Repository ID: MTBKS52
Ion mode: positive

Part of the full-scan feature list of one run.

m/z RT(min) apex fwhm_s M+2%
151.037 4.14 1.8e1 3 -
169.976 4.14 9.1e0 7 -
773.183 4.15 2.7e1 3 -
667.055 4.15 9.2e0 5 -
620.053 4.16 1.7e1 4 -
1153.262 4.16 1.4e1 3 -
604.119 4.16 8.1e0 6 -
143.956 4.16 8.1e0 4 -
619.065 4.17 6.1e1 3 -
665.058 4.17 2.5e1 6 -
901.149 4.17 2.0e1 4 -
569.465 4.17 1.9e1 3 -
1182.213 4.18 5.0e1 3 50
592.092 4.18 3.3e1 4 -
1152.278 4.18 2.8e1 3 -
569.170 4.19 1.3e1 3 -
159.097 4.19 1.2e1 6 -
154.988 4.19 8.1e0 5 -
128.951 4.20 3.9e1 5 -
649.080 4.21 1.4e1 3 -
111.981 4.24 1.6e1 3 -
156.962 4.24 1.1e1 2 -
100.505 4.24 1.0e1 5 -
186.955 4.25 3.6e1 24 -
339.070 4.25 4.7e1 4 -
598.525 4.28 1.8e1 4 -
340.076 4.28 1.0e1 7 -
623.148 4.28 8.1e0 5 -
563.198 4.29 3.3e1 3 -
1211.282 4.29 2.4e1 3 -
618.135 4.30 4.1e1 3 -
633.099 4.30 2.6e1 3 -
110.012 4.30 1.1e1 3 -
143.951 4.31 9.1e0 5 -
141.956 4.33 3.2e1 5 -
141.960 4.34 3.6e1 6 -
279.161 4.34 1.2e1 4 -
612.162 4.35 1.2e1 5 -
112.012 4.36 1.8e1 5 -
130.964 4.36 5.0e1 20 -
145.928 4.36 1.3e1 5 -
169.969 4.37 1.3e1 4 -
779.170 4.39 4.8e1 3 -
197.077 4.39 2.5e1 3 -
395.092 4.39 2.3e1 4 -
202.092 4.39 1.5e1 4 -
179.066 4.40 4.2e1 3 -
406.054 4.40 1.6e1 3 -
629.170 4.41 3.1e1 4 -
809.177 4.42 4.8e1 3 -
626.962 4.42 3.0e1 3 -
1305.246 4.42 1.5e1 3 -
844.092 4.42 8.1e0 3 -
1302.249 4.43 4.2e1 2 -
219.099 4.44 4.5e1 3 -
785.168 4.44 2.6e1 6 -
111.984 4.44 1.2e1 3 -
373.246 4.44 1.2e1 3 -
413.066 4.44 9.9e0 5 -
624.253 4.47 1.2e1 3 -
579.168 4.47 3.1e1 5 -
115.962 4.47 1.3e1 9 -
611.152 4.48 3.4e1 13 -
596.167 4.49 3.4e1 4 -
114.966 4.49 1.3e1 7 -
483.236 4.51 5.4e1 3 -
145.926 4.52 1.5e1 7 -
653.125 4.52 6.5e1 4 -
801.212 4.52 5.2e1 3 -
171.987 4.52 9.1e0 3 -
130.964 4.53 6.2e1 12 -
565.154 4.53 3.4e1 5 -
626.169 4.53 2.8e1 3 -
111.980 4.53 1.6e1 7 -
715.136 4.54 3.9e1 5 -
279.168 4.55 5.6e1 3 -
201.120 4.55 9.3e0 3 -
114.973 4.56 1.2e1 5 -
112.015 4.58 1.6e1 5 -
117.956 4.58 1.2e1 4 -
787.189 4.59 3.9e1 3 -
609.178 4.59 2.4e1 5 -
756.309 4.59 1.8e1 5 -
110.017 4.59 1.3e1 4 -
128.949 4.61 6.2e1 18 -
577.148 4.61 3.3e1 7 -
594.150 4.62 1.7e1 3 -
128.952 4.63 5.2e1 4 -
233.075 4.64 1.8e1 5 -
112.958 4.64 1.2e1 4 -
117.930 4.64 1.1e1 5 -
139.988 4.64 8.1e0 5 -
312.120 4.65 3.8e1 3 -
158.004 4.65 1.5e1 7 -
539.221 4.66 2.8e1 4 -
110.016 4.66 1.4e1 3 -
621.102 4.66 1.4e1 4 -
137.058 4.67 3.6e1 3 -
115.966 4.68 1.2e1 5 -
787.198 4.68 6.4e1 6 -
546.095 4.68 1.2e1 4 -
577.142 4.70 4.3e1 8 -
360.143 4.70 2.4e1 6 -
231.961 4.70 9.1e0 2 -
541.232 4.70 8.1e0 4 -
130.965 4.71 5.6e1 21 -
626.158 4.71 8.1e0 4 -
145.925 4.74 1.1e1 4 -
437.984 4.74 1.6e1 3 -
159.964 4.75 9.3e0 5 -
655.175 4.76 4.1e1 4 -
186.955 4.76 3.9e1 20 -
578.143 4.76 2.1e1 7 -
112.014 4.76 1.8e1 13 -
596.156 4.77 2.0e1 4 -
112.959 4.79 2.0e1 13 -
139.030 4.79 8.1e0 3 -
787.212 4.80 1.1e1 5 -
171.995 4.80 1.0e1 5 -
128.951 4.81 4.6e1 10 -
145.939 4.82 1.1e1 5 -
595.161 4.83 6.3e1 22 -
857.139 4.85 2.2e1 4 -
854.126 4.85 5.6e1 4 -
679.083 4.85 2.9e1 5 -
797.136 4.85 1.3e1 3 -
803.934 4.86 4.2e1 3 -
624.271 4.86 3.3e1 9 -
833.205 4.86 3.2e1 3 -
495.130 4.86 2.6e1 4 -
827.668 4.86 2.1e1 2 -
764.175 4.86 1.6e1 3 -
799.183 4.87 2.8e1 5 -
797.645 4.87 2.5e1 4 -
102.011 4.87 9.1e0 4 -
1625.351 4.88 2.9e1 3 -
813.648 4.88 1.0e1 4 -
405.080 4.89 1.6e1 3 -
798.678 4.89 1.5e1 3 -
385.121 4.90 4.4e1 4 -
649.084 4.90 3.0e1 4 -
169.973 4.90 1.3e1 4 -
186.953 4.91 4.6e1 4 -
114.966 4.91 1.4e1 3 -
650.065 4.91 9.1e0 5 -
625.162 4.92 1.7e1 7 -
154.982 4.92 9.1e0 6 -
463.114 4.93 1.4e1 5 -
156.963 4.94 1.1e1 3 -
569.192 4.94 1.0e1 4 -
678.165 4.94 8.7e0 4 -
225.072 4.95 2.7e1 3 -
110.012 4.95 1.2e1 3 -
207.060 4.96 5.6e1 3 -
567.169 4.98 4.1e1 4 -
568.162 4.98 1.3e1 4 -
355.117 4.99 3.3e1 5 -
182.187 4.99 2.8e1 3 -
495.126 4.99 2.0e1 5 -
145.925 4.99 1.7e1 3 -
401.143 4.99 1.6e1 4 -
128.951 5.00 5.2e1 7 -
671.182 5.01 6.4e1 4 -
169.972 5.01 1.6e1 7 -
159.959 5.01 9.1e0 4 -
111.017 5.02 4.4e1 51 -
594.253 5.02 3.9e1 5 -
510.224 5.02 3.0e1 3 -
100.506 5.02 1.5e1 10 -
189.087 5.03 2.2e1 5 -
117.932 5.03 8.1e0 5 -
569.809 5.04 2.2e1 4 -
112.016 5.04 1.7e1 5 -
111.980 5.06 2.1e1 20 -
156.963 5.07 1.4e1 4 -
273.166 5.07 1.2e1 4 -
100.509 5.08 1.2e1 4 -
145.923 5.09 1.5e1 4 -
531.104 5.09 1.0e1 5 -
111.978 5.10 1.9e1 7 -
112.953 5.12 1.4e1 7 -
317.024 5.12 3.2e1 3 -
763.185 5.12 1.1e1 3 -
141.954 5.13 3.0e1 5 -
100.506 5.13 1.3e1 4 -
569.179 5.14 4.6e1 3 -
787.181 5.14 2.1e1 4 -
141.959 5.15 4.2e1 15 -
111.017 5.16 4.2e1 14 -
803.204 5.17 2.3e1 3 -
157.999 5.17 1.9e1 11 -
619.225 5.18 9.1e0 4 -
130.966 5.20 6.1e1 16 -
112.012 5.20 2.0e1 10 -
186.952 5.21 3.8e1 5 -
145.929 5.23 1.8e1 12 -
263.972 5.23 2.2e1 4 -
105.030 5.24 2.1e1 4 -
169.975 5.24 1.3e1 5 -
451.988 5.25 8.1e0 5 -
